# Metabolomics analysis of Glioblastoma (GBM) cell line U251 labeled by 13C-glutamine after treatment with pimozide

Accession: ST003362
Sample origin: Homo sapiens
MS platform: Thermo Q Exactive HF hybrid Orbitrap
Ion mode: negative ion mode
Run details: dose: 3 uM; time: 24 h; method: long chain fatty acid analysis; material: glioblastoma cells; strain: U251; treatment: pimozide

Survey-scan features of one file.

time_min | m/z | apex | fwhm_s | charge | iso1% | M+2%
10.84 | 496.268 | 3.4e7 | 6 | 1 | 25 | 5
10.84 | 614.348 | 1.9e6 | 2 | 1 | 35 | 8
10.84 | 518.250 | 1.1e6 | 4 | 1 | 23 | -
10.85 | 248.080 | 1.1e6 | 26 | - | - | -
10.86 | 622.310 | 1.4e6 | 7 | 1 | 23 | -
10.87 | 621.306 | 4.4e6 | 7 | - | - | -
10.87 | 571.290 | 2.4e7 | 5 | 1 | 28 | -
10.87 | 580.362 | 7.3e6 | 3 | 1 | 31 | 7
10.87 | 567.350 | 3.1e6 | 3 | - | - | -
10.89 | 277.145 | 3.5e6 | 4 | 1 | 19 | -
10.89 | 221.155 | 1.7e6 | 4 | 1 | 16 | -
10.89 | 573.295 | 1.6e6 | 5 | - | - | -
10.89 | 478.294 | 7.3e6 | 3 | 1 | 28 | 6
10.90 | 502.294 | 7.9e5 | 3 | 1 | 32 | 4
10.90 | 713.399 | 7.6e5 | 3 | 1 | 37 | 11
10.91 | 388.156 | 5.9e7 | 3 | 1 | 26 | 4
10.91 | 777.321 | 1.4e6 | 2 | 1 | 50 | 14
10.91 | 451.151 | 8.9e5 | 3 | 1 | 30 | -
10.91 | 506.092 | 6.2e5 | 2 | 1 | 36 | 12
10.91 | 699.383 | 6.1e5 | 3 | 1 | 37 | -
10.94 | 563.348 | 8.2e5 | 3 | 1 | 33 | -
10.95 | 566.348 | 2.1e7 | 3 | 1 | 30 | 7
10.95 | 580.363 | 1.6e7 | 3 | 1 | 32 | 7
10.95 | 604.363 | 1.2e6 | 3 | 1 | 33 | 8
10.95 | 590.347 | 1.6e6 | 3 | 1 | 33 | 7
10.96 | 269.212 | 8.1e5 | 4 | 1 | 19 | -
10.97 | 595.290 | 2.0e6 | 6 | 1 | 29 | -
10.97 | 478.331 | 7.8e5 | 3 | 1 | 27 | -
10.99 | 279.164 | 4.6e6 | 3 | 1 | 14 | 4
11.00 | 297.244 | 1.0e6 | 3 | 1 | 22 | -
11.01 | 507.273 | 1.2e6 | 3 | - | - | -
11.01 | 309.174 | 3.1e6 | 4 | - | - | -
11.02 | 526.351 | 1.4e7 | 3 | 1 | 28 | 6
11.02 | 540.367 | 1.0e7 | 3 | 1 | 30 | 6
11.04 | 522.284 | 3.5e7 | 6 | 1 | 27 | 5
11.04 | 570.285 | 5.3e6 | 5 | - | - | -
11.06 | 284.223 | 4.0e6 | 3 | 1 | 18 | 4
11.06 | 544.266 | 9.2e5 | 7 | 1 | 29 | -
11.07 | 443.317 | 4.5e6 | 3 | 1 | 31 | 6
11.07 | 381.229 | 7.2e5 | 3 | - | - | -
11.09 | 223.171 | 8.6e5 | 3 | 1 | 15 | 18
11.10 | 531.273 | 1.2e6 | 3 | 1 | 31 | -
11.10 | 243.197 | 8.4e5 | 3 | 1 | 16 | -
11.11 | 271.228 | 1.7e6 | 3 | 1 | 18 | -
11.12 | 597.305 | 3.2e7 | 6 | 1 | 31 | 7
11.12 | 645.306 | 5.5e6 | 4 | 1 | 35 | 8
11.12 | 436.284 | 3.8e7 | 3 | 1 | 23 | 4
11.14 | 546.283 | 3.4e6 | 5 | - | - | -
11.15 | 343.171 | 2.4e6 | 4 | 1 | 23 | 3
11.15 | 547.287 | 9.9e5 | 5 | 1 | 23 | -
11.15 | 269.212 | 8.6e5 | 7 | 1 | 20 | -
11.15 | 536.300 | 6.6e5 | 5 | 1 | 32 | -
11.17 | 478.294 | 3.0e7 | 3 | 1 | 26 | 5
11.18 | 538.351 | 2.6e6 | 3 | 1 | 30 | -
11.18 | 524.335 | 3.3e6 | 3 | 1 | 29 | -
11.19 | 526.294 | 1.6e6 | 3 | 1 | 31 | 6
11.20 | 311.169 | 1.7e7 | 7 | 1 | 19 | 4
11.20 | 557.310 | 2.9e6 | 2 | 1 | 28 | -
11.22 | 621.306 | 4.1e7 | 4 | 1 | 32 | 8
11.22 | 566.347 | 4.7e7 | 4 | 1 | 31 | -
11.22 | 580.363 | 4.0e7 | 4 | 1 | 32 | 7
11.22 | 563.348 | 2.3e6 | 4 | 1 | 32 | -
11.23 | 568.354 | 3.6e6 | 4 | - | - | -
11.23 | 506.325 | 9.8e5 | 4 | 1 | 29 | -
11.24 | 297.244 | 1.4e6 | 9 | 1 | 20 | -
11.25 | 569.359 | 6.8e5 | 4 | 1 | 23 | -
11.25 | 507.273 | 4.2e6 | 2 | 1 | 27 | 17
11.25 | 554.347 | 1.4e6 | 3 | 1 | 34 | 3
11.25 | 609.306 | 1.2e6 | 2 | - | - | -
11.25 | 502.294 | 1.1e6 | 3 | 1 | 29 | 8
11.26 | 483.272 | 1.2e6 | 2 | 1 | 27 | 12
11.27 | 555.274 | 2.1e6 | 3 | 1 | 32 | -
11.27 | 498.354 | 6.6e5 | 3 | 1 | 29 | -
11.27 | 531.272 | 3.6e6 | 3 | 1 | 28 | 8
11.28 | 601.392 | 6.0e5 | 3 | - | - | -
11.28 | 344.174 | 1.9e6 | 3 | 1 | 14 | -
11.28 | 600.388 | 1.7e6 | 3 | - | - | -
11.28 | 614.405 | 1.5e6 | 3 | 1 | 33 | 8
11.28 | 389.177 | 6.3e5 | 3 | 1 | 26 | -
11.29 | 343.171 | 7.1e6 | 3 | - | - | -
11.31 | 528.309 | 2.3e6 | 3 | - | - | -
11.31 | 590.347 | 1.6e6 | 3 | 1 | 32 | 10
11.31 | 604.361 | 1.2e6 | 3 | 1 | 36 | 10
11.31 | 529.312 | 6.9e5 | 3 | - | - | -
11.32 | 599.310 | 5.1e6 | 9 | - | - | -
11.33 | 325.184 | 9.0e6 | 8 | - | - | -
11.33 | 597.305 | 7.4e7 | 10 | 1 | 30 | -
11.33 | 697.231 | 2.0e6 | 7 | 1 | 40 | -
11.33 | 406.227 | 1.3e6 | 3 | - | - | -
11.33 | 199.171 | 2.0e7 | 3 | 1 | 13 | 2
11.33 | 326.188 | 1.9e6 | 8 | - | - | -
11.33 | 600.313 | 8.8e5 | 9 | - | - | -
11.35 | 699.419 | 1.0e6 | 2 | 1 | 39 | 10
11.35 | 685.403 | 8.4e5 | 3 | 1 | 38 | 12
11.36 | 616.365 | 6.4e5 | 3 | 1 | 39 | -
11.38 | 466.294 | 1.4e6 | 3 | 1 | 27 | 5
11.39 | 353.201 | 2.9e6 | 3 | 1 | 18 | 4
11.40 | 522.284 | 6.9e7 | 15 | 1 | 27 | 5
11.40 | 544.265 | 1.5e6 | 13 | - | - | -
11.40 | 269.212 | 1.4e6 | 5 | 1 | 18 | -
11.40 | 622.210 | 9.6e5 | 12 | 1 | 35 | 16
11.40 | 477.262 | 6.0e5 | 17 | - | - | -
11.44 | 554.347 | 3.4e6 | 3 | 1 | 31 | -
11.44 | 223.171 | 1.7e6 | 3 | - | - | -
11.45 | 568.362 | 2.4e6 | 3 | 1 | 30 | -
11.47 | 343.171 | 2.3e7 | 3 | 1 | 27 | 4
11.47 | 389.176 | 1.8e6 | 3 | 1 | 25 | -
11.49 | 536.300 | 8.5e5 | 13 | - | - | -
11.49 | 570.285 | 1.6e6 | 10 | 1 | 33 | -
11.50 | 645.306 | 1.3e6 | 13 | 1 | 36 | -
11.52 | 552.367 | 4.7e6 | 3 | 1 | 32 | -
11.52 | 566.385 | 3.0e6 | 3 | 1 | 33 | 6
11.54 | 528.310 | 1.3e7 | 3 | 1 | 31 | 6
11.54 | 235.171 | 1.7e6 | 3 | 1 | 17 | -
11.54 | 531.273 | 6.1e5 | 6 | 1 | 35 | -
11.57 | 271.228 | 4.5e6 | 3 | 1 | 18 | 2
11.59 | 616.364 | 4.4e6 | 3 | 1 | 33 | 8
11.59 | 630.379 | 2.8e6 | 3 | 1 | 37 | 9
11.61 | 462.299 | 9.1e6 | 5 | 1 | 25 | 4
11.61 | 483.273 | 1.8e6 | 5 | 1 | 25 | 11
11.61 | 621.306 | 3.2e7 | 14 | 1 | 32 | -
11.61 | 572.300 | 2.3e6 | 6 | - | - | -
11.61 | 546.283 | 6.7e5 | 9 | 1 | 30 | -
11.61 | 721.232 | 6.4e5 | 14 | - | - | -
11.63 | 573.303 | 6.9e5 | 6 | - | - | -
11.65 | 564.368 | 1.1e6 | 6 | 1 | 35 | -
11.65 | 550.352 | 1.6e6 | 5 | - | - | -
11.66 | 362.237 | 1.0e6 | 4 | 1 | 21 | -
11.66 | 450.299 | 1.1e6 | 3 | 1 | 24 | -
11.66 | 397.227 | 1.1e6 | 5 | 1 | 22 | 6
11.68 | 372.276 | 2.1e6 | 3 | 1 | 23 | -
11.68 | 592.363 | 1.8e6 | 4 | 1 | 33 | 11
11.68 | 606.378 | 1.3e6 | 3 | 1 | 33 | 12
11.68 | 386.292 | 1.2e6 | 3 | 1 | 24 | 4
11.69 | 537.329 | 2.0e6 | 3 | 1 | 28 | 6
11.69 | 551.344 | 1.9e6 | 3 | 1 | 29 | -
11.71 | 647.321 | 2.4e6 | 12 | 1 | 34 | 8
11.71 | 299.259 | 1.1e6 | 3 | 1 | 20 | -
11.76 | 504.310 | 1.9e6 | 3 | 1 | 29 | -
11.76 | 386.291 | 9.0e5 | 3 | 1 | 22 | -
11.77 | 250.145 | 1.8e7 | 3 | 1 | 16 | -
11.81 | 293.179 | 4.2e7 | 6 | 1 | 16 | 4
11.81 | 510.284 | 1.4e6 | 10 | - | - | -
11.81 | 492.310 | 6.9e5 | 3 | 1 | 27 | -
11.82 | 592.363 | 4.0e6 | 3 | 1 | 34 | -
11.82 | 606.378 | 2.6e6 | 3 | - | - | -
11.83 | 607.382 | 8.8e5 | 3 | - | - | -
11.83 | 480.310 | 1.1e7 | 3 | 1 | 26 | 5
11.83 | 269.212 | 9.4e5 | 4 | 1 | 17 | -
11.85 | 480.346 | 1.9e6 | 3 | 1 | 27 | 5
11.85 | 494.362 | 1.3e6 | 3 | 1 | 29 | 5
11.87 | 594.378 | 2.0e6 | 3 | 1 | 34 | 7
11.87 | 580.363 | 2.9e6 | 3 | 1 | 32 | -
11.87 | 450.300 | 1.5e6 | 3 | 1 | 24 | -
11.88 | 205.160 | 1.4e7 | 4 | 1 | 15 | -
11.89 | 568.363 | 1.7e7 | 3 | 1 | 31 | 6
11.89 | 582.379 | 1.2e7 | 3 | 1 | 32 | 7
11.89 | 565.364 | 7.0e5 | 3 | 1 | 33 | -
11.91 | 323.190 | 7.2e5 | 10 | - | - | -
11.92 | 585.304 | 1.3e6 | 8 | - | - | -
11.93 | 249.150 | 1.4e6 | 5 | 1 | 9 | -
11.94 | 664.422 | 1.6e6 | 3 | 1 | 38 | 9
11.95 | 347.172 | 3.6e6 | 9 | 1 | 25 | 8
11.95 | 583.327 | 1.4e6 | 8 | 1 | 30 | -
11.96 | 301.166 | 1.0e6 | 10 | - | - | -
11.96 | 572.301 | 1.1e7 | 5 | - | - | -
11.96 | 361.188 | 1.9e6 | 9 | 1 | 27 | -
11.96 | 635.322 | 1.9e6 | 4 | 1 | 33 | 8
11.96 | 574.306 | 7.2e5 | 5 | 1 | 18 | -
11.96 | 469.258 | 6.9e5 | 15 | 1 | 25 | -
11.97 | 299.260 | 2.7e6 | 6 | 1 | 20 | -
11.98 | 573.304 | 3.4e6 | 5 | - | - | -
12.00 | 225.186 | 6.1e6 | 3 | 1 | 16 | 20
12.01 | 623.322 | 4.2e6 | 4 | 1 | 33 | 7
12.02 | 658.420 | 8.9e5 | 2 | 1 | 42 | 10
12.02 | 407.302 | 1.8e6 | 3 | 1 | 24 | -
12.02 | 421.318 | 1.7e6 | 3 | 1 | 25 | 4
12.02 | 457.333 | 1.9e6 | 3 | 1 | 34 | 8
12.03 | 299.202 | 2.1e6 | 3 | 1 | 22 | 3
12.04 | 269.212 | 1.3e6 | 4 | 1 | 19 | -
12.05 | 361.260 | 8.5e5 | 3 | 1 | 21 | 22
12.07 | 509.289 | 4.1e6 | 9 | - | - | -
12.07 | 377.291 | 3.2e6 | 3 | 1 | 22 | 3
12.07 | 391.307 | 3.0e6 | 3 | 1 | 24 | 4
12.07 | 647.322 | 2.2e7 | 5 | 1 | 34 | 8
12.07 | 433.141 | 1.5e6 | 4 | - | - | -
12.10 | 297.244 | 1.7e6 | 3 | 1 | 20 | -
12.10 | 299.259 | 3.8e6 | 3 | 1 | 21 | 5
12.12 | 213.186 | 9.1e5 | 7 | - | - | -
12.12 | 580.236 | 9.1e5 | 3 | - | - | -
12.13 | 480.310 | 5.4e7 | 3 | 1 | 26 | 5
12.13 | 562.313 | 6.6e5 | 3 | - | - | -
12.15 | 664.424 | 1.3e6 | 2 | 1 | 38 | -
12.15 | 349.124 | 9.7e5 | 3 | 1 | 27 | 3
12.15 | 560.300 | 6.3e5 | 3 | 1 | 30 | -
12.15 | 385.260 | 1.1e6 | 3 | 1 | 23 | 4
12.15 | 225.186 | 1.8e6 | 3 | 1 | 17 | 15
12.15 | 371.244 | 9.5e5 | 3 | 1 | 22 | 3
12.15 | 453.297 | 8.1e5 | 3 | 1 | 30 | -
12.16 | 530.325 | 1.4e6 | 3 | - | - | -
